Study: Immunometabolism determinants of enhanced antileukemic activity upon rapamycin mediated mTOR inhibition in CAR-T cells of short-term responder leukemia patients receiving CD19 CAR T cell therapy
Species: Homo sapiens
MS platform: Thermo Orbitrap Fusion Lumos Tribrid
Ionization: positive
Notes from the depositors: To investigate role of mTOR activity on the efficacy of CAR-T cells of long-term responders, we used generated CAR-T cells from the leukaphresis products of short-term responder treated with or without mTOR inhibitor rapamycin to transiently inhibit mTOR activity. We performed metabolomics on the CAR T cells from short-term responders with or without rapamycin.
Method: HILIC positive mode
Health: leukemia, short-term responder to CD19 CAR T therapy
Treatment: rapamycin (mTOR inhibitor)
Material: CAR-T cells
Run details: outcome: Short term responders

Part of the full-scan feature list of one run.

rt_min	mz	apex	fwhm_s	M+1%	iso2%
13.49	316.9073	1.2e5	23	-	-
13.50	203.0067	9.1e5	19	-	-
13.50	183.0616	8.6e5	21	-	-
13.50	267.0478	7.5e5	15	-	-
13.50	281.9391	2.6e5	27	19	-
13.50	277.9677	2.5e5	20	-	-
13.50	206.0274	1.5e5	18	-	-
13.50	261.9546	1.2e5	15	-	-
13.51	243.9833	3.6e5	23	15	19
13.51	284.0468	3.1e5	17	31	-
13.51	160.0455	1.6e5	22	-	-
13.51	303.9920	1.2e5	13	-	-
13.52	266.0361	3.9e5	14	-	-
13.52	266.0640	2.8e5	12	-	-
13.52	300.9843	1.8e5	21	-	-
13.53	138.0275	2.7e5	19	-	-
13.53	345.0182	1.7e5	13	-	-
13.53	301.9831	1.3e5	21	-	-
13.53	357.9245	1.2e5	25	-	-
13.53	244.0318	1.2e5	14	-	-
13.54	102.1277	4.7e5	3	-	-
13.54	307.0628	3.9e5	14	31	26
13.54	144.0325	3.1e5	19	-	-
13.54	123.0403	2.8e5	19	-	-
13.54	299.9863	2.5e5	19	-	-
13.54	269.0453	2.1e5	15	26	-
13.54	268.0491	2.0e5	15	-	-
13.54	349.0007	1.2e5	12	-	-
13.54	284.9601	1.2e5	33	-	-
13.55	282.0137	7.6e5	25	19	-
13.55	166.0547	4.2e5	25	-	-
13.55	125.0251	2.8e5	21	-	-
13.55	266.9978	1.6e5	15	-	-
13.55	286.0439	1.3e5	13	-	-
13.56	165.0010	2.1e5	25	16	-
13.56	275.0250	1.6e5	25	-	-
13.56	205.0041	1.4e5	25	-	-
13.56	322.9158	1.3e5	26	-	-
13.57	185.0464	2.5e5	20	21	-
13.58	382.9741	1.4e5	14	-	-
13.59	247.0041	3.0e5	20	-	-
13.59	282.9752	1.2e5	41	-	-
13.61	102.0913	3.0e5	16	-	-
13.62	106.0862	5.4e5	6	-	-
13.64	124.0869	3.0e5	5	-	-
13.64	202.0001	1.8e5	14	-	-
13.64	297.9855	1.6e5	24	-	-
13.66	125.1073	5.3e5	13	-	-
13.66	102.1277	5.2e5	3	-	-
13.70	106.0862	5.6e5	5	-	-
13.70	141.9834	2.3e5	146	-	-
13.70	300.0244	2.0e5	24	-	-
13.72	98.9752	2.7e5	48	-	-
13.73	118.1227	5.2e5	19	-	-
13.73	102.1277	4.9e5	5	-	-
13.77	104.9923	5.4e5	23	-	-
13.80	291.9072	3.8e5	61	-	-
13.81	253.9513	3.2e5	76	-	-
13.83	125.1073	5.3e5	8	-	-
13.83	234.9568	3.2e5	85	-	-
13.83	193.9301	3.0e5	87	-	-
13.83	348.8573	1.4e5	41	-	-
13.85	313.8892	1.2e5	67	-	-
13.87	154.0444	1.1e5	86	-	-
13.88	234.9069	2.3e5	82	-	-
13.90	74.0964	9.7e5	17	-	-
13.90	83.0604	8.4e5	7	-	-
13.90	97.9913	3.9e5	19	-	-
13.90	111.9844	1.6e5	82	-	-
13.91	106.0863	5.8e5	40	-	-
13.91	125.1074	4.9e5	5	-	-
13.95	173.9849	5.2e5	88	-	-
13.95	248.1063	2.0e5	97	-	-
13.97	112.9784	2.1e5	111	-	-
13.97	198.0042	2.0e5	83	-	-
13.97	351.9192	1.9e5	68	-	-
13.98	97.9914	4.3e5	23	-	-
13.98	98.9752	3.3e5	7	-	-
13.98	154.9903	1.5e5	83	-	-
13.99	141.0053	3.4e5	107	-	-
14.00	125.1074	5.0e5	12	-	-
14.00	218.9344	3.3e5	85	-	-
14.01	237.9789	6.1e5	126	-	-
14.02	196.9509	4.4e5	85	-	-
14.03	83.0604	8.1e5	28	-	-
14.03	153.9790	2.6e5	82	-	-
14.03	154.0050	2.5e5	114	-	-
14.04	139.0180	2.5e5	58	-	-
14.05	195.0056	2.0e5	85	-	-
14.07	102.1278	4.9e5	13	-	-
14.07	124.0870	2.7e5	17	-	-
14.07	175.0013	2.5e5	137	-	-
14.09	74.0964	9.2e5	14	-	-
14.09	313.9637	3.8e5	69	-	-
14.09	98.9752	3.7e5	6	-	-
14.12	171.1492	2.9e5	244	-	-
14.12	158.9964	1.8e5	90	-	-
14.12	272.9370	1.2e5	68	-	-
14.13	113.9637	1.7e5	83	-	-
14.19	102.1277	4.8e5	7	-	-
